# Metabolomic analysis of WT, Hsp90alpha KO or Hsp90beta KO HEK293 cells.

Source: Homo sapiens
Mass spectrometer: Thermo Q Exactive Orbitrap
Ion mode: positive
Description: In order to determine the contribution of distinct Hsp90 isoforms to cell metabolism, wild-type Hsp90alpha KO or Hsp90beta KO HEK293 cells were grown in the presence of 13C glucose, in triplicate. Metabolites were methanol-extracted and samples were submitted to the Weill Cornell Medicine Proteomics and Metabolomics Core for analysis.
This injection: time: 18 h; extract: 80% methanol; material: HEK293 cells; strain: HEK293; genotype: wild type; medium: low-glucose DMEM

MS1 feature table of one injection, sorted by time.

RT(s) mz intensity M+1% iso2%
160 204.105 1.4e5 11 -
160 195.123 1.3e5 - -
160 280.175 7.4e4 - -
162 114.095 3.9e4 - -
164 160.076 2.8e5 10 -
166 198.052 8.1e4 - -
169 266.159 1.5e5 12 -
169 249.133 1.4e5 14 -
169 135.101 2.9e4 - -
171 165.925 7.1e4 - -
171 271.115 4.5e4 - -
172 245.186 6.3e4 - -
172 244.190 6.2e4 - -
172 226.180 4.2e4 - -
173 151.096 2.1e5 6 -
173 190.089 9.4e4 - -
173 168.123 8.2e4 - -
180 161.071 3.2e4 - -
188 100.039 5.9e4 - -
189 301.106 1.4e5 - -
192 223.884 3.9e4 - -
193 302.110 6.2e4 - -
194 215.027 2.9e4 - -
196 146.060 3.1e4 - -
197 202.180 2.8e5 12 -
197 300.092 8.8e4 14 -
197 181.108 3.0e4 - -
198 216.061 7.2e4 - -
200 292.046 4.2e4 - -
201 175.034 2.7e5 8 -
207 148.993 1.1e5 - -
214 176.074 5.3e4 - -
217 260.185 9.0e4 16 -
219 126.066 1.1e5 - -
219 192.944 5.2e4 - -
221 86.024 4.6e4 - -
221 303.199 3.0e4 - -
222 263.096 8.3e4 16 -
222 250.903 3.3e4 - -
227 302.196 1.7e5 - -
227 170.073 6.9e4 - -
231 170.091 5.3e4 - -
232 170.087 1.0e5 - -
235 124.076 1.0e5 - -
235 171.078 6.1e4 - -
236 151.061 8.8e4 15 -
236 188.128 4.4e4 - -
237 170.089 1.0e5 - -
237 192.063 5.0e4 - -
240 193.097 3.0e4 - -
244 272.185 3.1e4 - -
245 190.053 4.9e4 - -
250 161.018 6.7e4 - -
250 246.156 4.8e4 - -
255 150.055 1.8e5 - -
255 246.159 4.4e4 - -
257 187.096 3.5e4 - -
259 268.152 6.1e4 - -
262 192.069 4.0e4 - -
262 77.070 3.7e4 - -
263 283.122 2.1e5 15 6
263 170.075 3.1e4 - -
267 137.046 2.0e5 7 -
267 162.058 7.0e4 - -
268 283.103 6.3e4 - -
268 305.085 5.8e4 - -
268 206.117 5.4e4 - -
270 180.102 6.5e4 - -
274 319.054 3.6e4 - -
276 244.154 5.5e4 - -
279 263.138 3.7e4 - -
279 241.105 3.2e4 - -
283 220.996 6.2e4 - -
283 248.128 3.0e4 - -
284 240.102 1.9e5 - -
284 150.112 1.4e5 - -
284 247.166 1.2e5 - -
284 198.010 3.9e4 - -
287 85.028 4.3e4 - -
287 239.106 3.0e4 - -
290 203.139 2.9e4 - -
292 186.112 4.5e4 - -
293 233.152 7.8e4 - -
294 173.081 6.6e4 - -
294 273.059 3.6e4 - -
296 254.136 1.9e5 13 23
296 85.028 6.0e4 - -
296 293.991 5.8e4 - -
297 251.077 7.3e4 - -
298 236.032 3.3e5 8 9
298 174.055 6.2e4 - -
298 174.112 4.8e4 - -
298 312.068 4.0e4 - -
298 177.122 3.8e4 - -
298 312.018 3.7e4 - -
298 276.025 3.1e4 - -
301 232.164 1.0e5 - -
302 321.010 6.7e4 - -
308 229.155 1.4e5 19 -
308 102.124 3.0e4 - -
